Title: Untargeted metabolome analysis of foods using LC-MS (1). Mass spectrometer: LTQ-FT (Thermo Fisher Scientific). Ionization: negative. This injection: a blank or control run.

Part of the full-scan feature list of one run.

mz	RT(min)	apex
287.221	96.36	7.7e2
368.301	96.36	5.5e2
613.816	96.42	1.8e3
552.436	96.42	1.2e3
426.239	96.42	7.0e2
461.308	96.47	6.5e2
413.227	96.47	5.9e2
454.270	96.53	7.0e2
552.398	96.59	1.5e3
424.926	96.59	1.3e3
552.422	96.64	1.4e3
369.298	96.64	5.4e2
690.519	96.70	2.0e3
613.798	96.70	1.9e3
789.162	96.70	1.5e3
665.495	96.70	7.8e2
502.199	96.70	6.9e2
690.506	96.75	1.9e3
613.788	96.75	1.8e3
789.148	96.75	1.6e3
552.411	96.75	1.4e3
424.936	96.75	1.0e3
799.521	96.75	8.8e2
502.194	96.75	8.3e2
460.345	96.75	7.3e2
755.496	96.81	5.7e2
709.529	96.86	9.0e2
597.485	96.86	7.9e2
629.474	96.92	1.4e3
643.452	96.92	1.3e3
634.508	96.92	9.1e2
565.439	96.92	8.7e2
339.213	96.97	1.3e3
612.467	96.97	1.2e3
661.463	96.97	1.0e3
679.473	96.97	8.4e2
920.705	96.97	8.4e2
271.223	96.97	6.4e2
693.452	96.97	5.6e2
312.170	97.03	1.4e3
412.152	97.03	7.4e2
798.416	97.09	1.1e3
340.237	97.09	1.1e3
424.927	97.09	1.0e3
615.495	97.09	8.2e2
489.188	97.09	6.2e2
241.180	97.14	1.0e3
354.216	97.14	5.9e2
358.247	97.20	7.9e2
613.805	97.25	1.9e3
800.412	97.25	7.2e2
552.440	97.31	1.3e3
394.603	97.31	1.1e3
424.958	97.31	1.0e3
613.829	97.36	1.4e3
552.451	97.36	9.9e2
425.209	97.36	7.0e2
492.965	97.36	6.2e2
444.223	97.36	5.8e2
920.723	97.36	5.7e2
502.231	97.36	5.3e2
690.552	97.42	1.5e3
789.188	97.42	1.5e3
424.964	97.42	7.5e2
394.610	97.42	6.4e2
690.564	97.47	2.0e3
225.221	97.47	8.0e2
454.270	97.47	5.4e2
444.241	97.53	5.5e2
552.465	97.64	5.7e2
690.530	97.76	2.1e3
789.172	97.76	1.5e3
424.953	97.76	1.1e3
613.815	97.82	2.0e3
502.220	97.82	7.4e2
463.227	97.82	5.6e2
626.961	97.87	6.0e2
920.694	97.93	7.8e2
552.413	97.98	1.6e3
789.156	97.98	1.6e3
394.586	97.98	1.5e3
424.938	97.98	1.4e3
460.347	97.98	8.9e2
436.306	97.98	6.8e2
789.147	98.04	1.3e3
690.496	98.04	9.5e2
613.778	98.04	8.5e2
502.195	98.04	8.3e2
394.580	98.04	7.3e2
424.930	98.04	6.6e2
552.426	98.09	1.3e3
394.596	98.09	1.1e3
490.125	98.09	9.1e2
737.496	98.21	1.4e3
723.498	98.21	1.3e3
454.270	98.21	6.5e2
705.488	98.26	1.4e3
225.061	98.26	5.3e2
737.477	98.32	1.1e3
358.247	98.32	7.7e2
197.190	98.32	6.6e2
692.512	98.32	5.9e2
298.245	98.38	8.3e2
719.467	98.38	7.5e2
738.499	98.38	5.7e2
307.156	98.38	5.4e2
769.466	98.43	7.4e2
789.182	98.49	1.6e3
312.170	98.54	1.8e3
552.434	98.54	1.5e3
492.122	98.54	1.3e3
394.599	98.54	1.2e3
225.221	98.60	1.6e3
463.269	98.60	1.1e3
613.848	98.60	8.8e2
552.462	98.60	6.8e2
424.971	98.60	6.7e2
358.247	98.60	6.1e2
430.244	98.60	6.0e2
460.364	98.66	9.4e2
1104.830	98.66	9.1e2
502.213	98.66	8.5e2
424.965	98.71	1.3e3
269.211	98.71	1.1e3
502.227	98.71	8.0e2
1104.862	98.71	7.3e2
1092.725	98.71	5.4e2
920.701	98.77	8.7e2
800.524	98.77	5.4e2
460.351	98.82	8.5e2
502.198	98.82	7.5e2
1035.821	98.94	6.0e2
254.256	99.05	5.8e2
779.487	99.05	5.6e2
789.155	99.10	1.6e3
339.288	99.10	6.4e2
499.217	99.10	5.5e2
424.934	99.10	5.4e2
394.582	99.10	5.4e2
613.779	99.16	1.8e3
690.497	99.16	1.7e3
789.138	99.16	1.4e3
424.929	99.16	9.8e2
1110.488	99.16	5.4e2
520.335	99.21	8.3e2
575.314	99.21	7.3e2
426.239	99.21	7.3e2
690.504	99.27	7.6e2
690.539	99.33	1.8e3
703.473	99.33	5.2e2
408.265	99.39	2.1e3
326.185	99.39	1.3e3
454.270	99.39	8.7e2
741.518	99.39	7.9e2
469.225	99.45	5.6e2
345.226	99.45	5.2e2
613.802	99.50	2.1e3
789.163	99.50	1.6e3
552.424	99.50	1.4e3
424.959	99.56	9.8e2
1104.842	99.56	7.4e2
444.242	99.56	5.2e2
325.255	99.62	1.0e3
1033.822	99.67	6.7e2
671.483	99.67	6.1e2
316.255	99.78	1.3e3
747.498	99.78	5.5e2
467.246	99.78	5.1e2
574.169	99.94	2.1e3
728.461	99.94	2.0e3
798.416	99.94	1.8e3
1110.734	99.94	1.8e3
1094.723	99.94	1.6e3
394.611	99.94	1.6e3
822.449	99.94	1.5e3
514.159	99.94	1.5e3
812.437	99.94	1.5e3
776.463	99.94	1.5e3
1074.758	99.94	1.5e3
830.404	99.94	1.3e3
534.122	99.94	1.2e3
634.134	99.94	1.1e3
832.400	99.94	1.1e3
836.427	99.94	8.8e2
1110.514	99.94	7.4e2
828.432	99.94	5.4e2
285.027	100.14	1.7e3
298.154	100.14	1.3e3
421.241	100.14	1.3e3
444.223	100.19	1.6e3
468.227	100.19	1.1e3
446.237	100.19	8.6e2
499.217	100.19	7.1e2
963.524	100.19	6.9e2
448.296	100.19	5.7e2
490.125	100.23	2.0e3
343.229	100.23	1.8e3
468.230	100.23	1.6e3
779.468	100.23	9.0e2
756.500	100.23	7.1e2
580.957	100.23	6.0e2
502.219	100.28	2.0e3
430.970	100.28	1.9e3
341.213	100.28	1.3e3
462.233	100.28	1.2e3
385.202	100.28	1.2e3
355.229	100.28	1.1e3
625.515	100.28	1.1e3
424.971	100.28	1.0e3
953.741	100.28	9.3e2
725.510	100.28	8.5e2
669.522	100.28	8.3e2
373.239	100.28	8.0e2
773.508	100.28	6.9e2
492.122	100.33	1.9e3
421.223	100.33	1.5e3
329.231	100.33	1.5e3
613.839	100.33	1.2e3
436.241	100.33	1.1e3
507.217	100.33	1.1e3
701.440	100.33	9.4e2
552.455	100.33	9.1e2
779.487	100.33	9.0e2
705.417	100.33	8.4e2
329.249	100.33	8.3e2
281.069	100.33	6.8e2
747.498	100.33	6.2e2
1035.821	100.37	1.1e3
521.197	100.37	1.1e3
327.216	100.37	1.1e3
752.550	100.37	9.6e2
479.318	100.37	8.5e2
394.596	100.42	2.0e3
494.965	100.42	1.1e3
533.268	100.42	9.2e2
486.251	100.42	7.8e2
441.204	100.42	7.6e2
422.793	100.42	7.6e2
1104.858	100.46	2.1e3
286.245	100.46	1.8e3
491.185	100.46	1.4e3
427.207	100.46	1.3e3
489.205	100.46	1.2e3
367.192	100.46	1.1e3
493.219	100.46	1.1e3
435.220	100.46	1.1e3
750.980	100.46	9.7e2
721.500	100.46	7.3e2
545.204	100.51	1.7e3
470.238	100.51	1.7e3
719.413	100.51	1.3e3
381.257	100.51	1.2e3
844.078	100.51	1.2e3
458.202	100.51	1.1e3
417.192	100.51	1.1e3
733.502	100.51	9.9e2
439.270	100.51	9.5e2
521.178	100.51	9.0e2
801.518	100.51	8.8e2
519.958	100.51	7.8e2
395.236	100.51	7.2e2
354.216	100.51	5.9e2
403.213	100.55	1.8e3
456.259	100.55	1.6e3
368.299	100.55	1.5e3
800.525	100.55	1.4e3
500.154	100.55	1.3e3
783.443	100.55	1.1e3
461.308	100.55	1.1e3
439.189	100.55	1.0e3
786.450	100.55	1.0e3
472.272	100.55	8.9e2
454.149	100.55	8.8e2
475.324	100.55	8.6e2
453.249	100.60	1.6e3
661.500	100.60	1.5e3
705.434	100.60	1.5e3
380.974	100.60	1.3e3
663.461	100.60	9.8e2
499.235	100.60	9.7e2
477.225	100.60	8.8e2
427.225	100.60	8.8e2
516.725	100.60	7.9e2
655.413	100.64	2.1e3
687.424	100.64	1.4e3
379.241	100.64	1.4e3
496.345	100.64	1.2e3
1282.945	100.64	1.2e3
481.225	100.64	1.1e3
355.192	100.64	9.1e2
467.246	100.69	1.9e3
523.211	100.69	1.7e3
745.535	100.69	1.5e3
368.303	100.69	1.4e3
469.225	100.69	1.3e3
424.270	100.69	1.1e3
519.235	100.69	9.5e2
438.249	100.69	9.0e2
1036.824	100.69	8.1e2
285.205	100.69	7.4e2
507.199	100.73	2.1e3
755.494	100.73	1.4e3
678.542	100.73	1.4e3
725.510	100.73	1.2e3
303.198	100.73	1.1e3
957.120	100.73	1.0e3
517.591	100.73	9.9e2
314.240	100.73	9.7e2
520.961	100.73	9.1e2
453.259	100.73	7.6e2
527.071	100.73	7.2e2
503.167	100.73	6.7e2
789.484	100.73	6.2e2
503.259	100.78	2.0e3
1034.825	100.78	1.7e3
413.191	100.78	1.2e3
505.256	100.78	8.4e2
407.244	100.78	8.2e2
517.238	100.78	8.0e2
471.178	100.82	1.4e3
363.218	100.82	1.2e3
479.319	100.82	1.1e3
564.273	100.82	1.1e3
443.298	100.82	9.8e2
435.202	100.82	9.2e2
236.095	100.82	8.9e2
330.978	100.82	8.6e2
747.860	100.82	8.4e2
357.208	100.82	7.2e2
765.527	100.87	1.5e3
487.227	100.87	1.4e3
449.939	100.87	1.2e3
488.249	100.87	1.2e3
563.242	100.87	9.7e2
687.460	100.91	1.1e3
550.968	100.91	1.0e3
453.260	100.91	9.7e2
1117.242	100.91	9.2e2
742.522	100.91	8.9e2
733.465	100.91	7.8e2
489.303	100.91	7.7e2
645.542	100.91	7.3e2
544.961	100.96	1.9e3
548.188	100.96	1.5e3
674.503	100.96	1.1e3
431.262	100.96	9.3e2
739.493	100.96	7.8e2
283.226	101.00	1.2e3
719.468	101.00	1.1e3
489.205	101.00	1.0e3
658.508	101.00	9.7e2
359.205	101.00	9.3e2
225.061	101.00	9.1e2
734.450	101.00	8.6e2
311.221	101.05	1.5e3
377.198	101.05	1.2e3
251.070	101.05	1.2e3
515.258	101.05	1.1e3
281.069	101.05	9.4e2
413.247	101.05	9.1e2
500.154	101.09	1.4e3
373.239	101.09	1.1e3
691.491	101.09	9.4e2
555.260	101.09	7.0e2
460.356	101.14	2.1e3
520.334	101.14	1.8e3
361.275	101.14	1.6e3
367.244	101.14	1.5e3
645.505	101.14	1.2e3
752.553	101.14	1.2e3
676.957	101.14	1.1e3
239.237	101.14	9.5e2
747.480	101.14	8.2e2
439.270	101.14	6.9e2
443.232	101.14	6.8e2
502.202	101.18	2.0e3
368.286	101.18	1.3e3
390.237	101.18	9.1e2
811.511	101.18	8.8e2
273.205	101.18	8.4e2
425.282	101.18	7.6e2
460.366	101.23	2.1e3
733.430	101.23	1.3e3
547.266	101.23	8.7e2
477.225	101.23	8.3e2
779.488	101.27	1.3e3
481.298	101.32	1.3e3
790.479	101.32	9.8e2
317.213	101.32	9.4e2
701.512	101.32	8.7e2
267.232	101.32	8.4e2
285.205	101.32	8.0e2
521.088	101.32	6.9e2
755.496	101.36	1.2e3
399.212	101.36	8.7e2
476.213	101.41	1.5e3
1110.606	101.41	1.4e3
395.451	101.41	1.0e3
317.258	101.41	9.9e2
1082.747	101.41	8.4e2
